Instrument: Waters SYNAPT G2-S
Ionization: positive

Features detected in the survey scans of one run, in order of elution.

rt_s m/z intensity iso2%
779 138.056 2.5e2 -
783 144.082 4.8e2 -
783 152.108 2.7e2 -
787 130.065 4.1e2 -
787 550.626 3.2e2 -
787 175.133 3.0e2 -
787 442.300 2.1e2 -
791 201.074 1.4e3 -
791 102.128 1.1e3 -
791 128.144 1.0e3 -
791 245.100 9.4e2 -
791 218.108 6.9e2 -
791 285.131 4.9e2 -
791 309.201 3.5e2 -
791 229.105 3.3e2 -
791 361.145 2.9e2 -
795 122.097 2.0e3 -
795 232.897 1.8e3 -
795 107.967 1.7e3 -
795 213.111 1.6e3 -
795 218.920 1.4e3 -
795 148.087 1.2e3 -
795 110.072 1.1e3 -
795 437.876 1.0e3 -
795 165.114 1.0e3 -
795 215.089 7.8e2 -
795 125.108 7.1e2 -
795 315.178 6.4e2 -
795 410.857 6.2e2 -
795 123.942 5.8e2 -
795 342.869 5.3e2 -
795 178.123 5.3e2 -
795 369.887 5.1e2 -
795 255.121 4.1e2 -
795 107.061 4.1e2 -
799 103.956 2.4e3 -
799 231.123 2.0e3 -
799 271.167 1.9e3 -
799 144.983 1.7e3 -
799 105.955 1.2e3 -
799 379.915 8.8e2 -
799 146.981 7.7e2 -
799 189.114 6.8e2 -
799 252.877 6.2e2 -
799 190.097 5.6e2 -
799 134.071 2.8e2 -
803 247.167 9.7e2 -
807 132.956 1.5e3 -
807 109.970 1.4e3 -
807 133.064 1.1e3 -
807 109.960 7.7e2 -
807 107.961 6.0e2 -
807 138.973 5.3e2 -
811 122.965 1.2e3 -
811 197.917 7.4e2 -
811 184.886 7.0e2 -
811 220.112 5.2e2 -
815 111.969 9.6e2 -
815 114.964 6.7e2 -
815 244.918 3.9e2 -
815 113.941 3.7e2 -
815 112.980 3.4e2 -
815 155.962 2.5e2 -
819 138.963 5.8e2 -
819 160.965 5.3e2 -
819 115.980 4.4e2 -
819 246.863 4.3e2 -
819 151.949 3.9e2 -
819 139.964 3.9e2 -
819 127.980 3.7e2 -
819 154.991 2.6e2 -
819 258.891 2.3e2 -
823 201.887 7.5e2 -
823 158.003 3.9e2 -
823 258.886 3.5e2 -
823 195.930 1.7e2 -
827 208.944 2.2e3 -
827 191.941 2.2e3 -
827 142.967 2.0e3 -
827 131.951 1.3e3 -
827 172.978 1.1e3 -
827 101.940 8.7e2 -
827 135.993 6.7e2 -
827 275.889 6.6e2 -
827 218.868 4.5e2 -
827 367.828 3.3e2 -
827 168.919 2.6e2 -
827 251.903 2.3e2 -
827 453.785 2.2e2 -
827 183.957 2.2e2 -
831 112.957 2.5e3 -
831 158.962 2.2e3 -
831 117.935 2.0e3 -
831 114.972 1.7e3 -
831 262.858 9.5e2 -
831 193.917 7.9e2 -
831 222.960 4.1e2 -
831 392.818 3.6e2 -
831 411.756 3.4e2 -
831 287.915 3.0e2 -
831 157.962 2.8e2 -
831 297.877 2.2e2 -
831 220.926 2.0e2 -
831 408.850 1.6e2 -
834 209.928 1.1e3 -
834 124.957 9.0e2 -
834 197.911 7.2e2 -
834 276.885 7.0e2 -
834 149.907 5.7e2 -
834 303.883 5.2e2 -
834 150.915 5.1e2 -
834 100.933 3.8e2 -
834 191.931 3.4e2 -
834 246.893 2.9e2 -
834 234.944 2.8e2 -
834 210.939 2.6e2 -
834 347.818 2.4e2 -
834 367.893 2.3e2 -
834 125.071 2.2e2 -
834 201.925 1.9e2 -
839 145.930 5.7e2 -
839 194.929 5.3e2 -
839 138.973 1.7e2 -
839 231.891 1.6e2 -
842 173.984 5.0e2 -
842 238.935 3.5e2 -
842 296.907 2.4e2 -
842 127.974 2.0e2 -
842 274.891 1.7e2 -
842 402.808 1.6e2 -
847 392.813 4.1e2 -
847 131.963 3.4e2 -
847 288.921 3.4e2 -
847 211.927 3.2e2 -
847 325.866 3.2e2 -
847 303.073 2.3e2 -
847 143.969 1.9e2 -
847 313.885 1.9e2 -
850 270.908 5.4e2 -
850 385.839 2.9e2 -
850 261.919 2.7e2 -
850 277.889 2.3e2 -
850 185.928 2.2e2 -
850 235.168 1.8e2 -
855 177.957 3.7e2 -
855 185.893 2.7e2 -
855 339.833 2.1e2 -
855 219.900 1.7e2 -
858 227.881 3.3e2 -
858 218.913 1.1e2 -
862 169.907 3.1e2 -
862 129.981 9.3e1 -
866 136.923 2.3e2 -
866 170.979 1.5e2 -
866 138.056 1.4e2 -
866 239.955 1.2e2 -
866 175.920 9.9e1 -
870 386.902 1.1e2 -
874 201.889 4.4e2 -
877 251.910 1.5e2 -
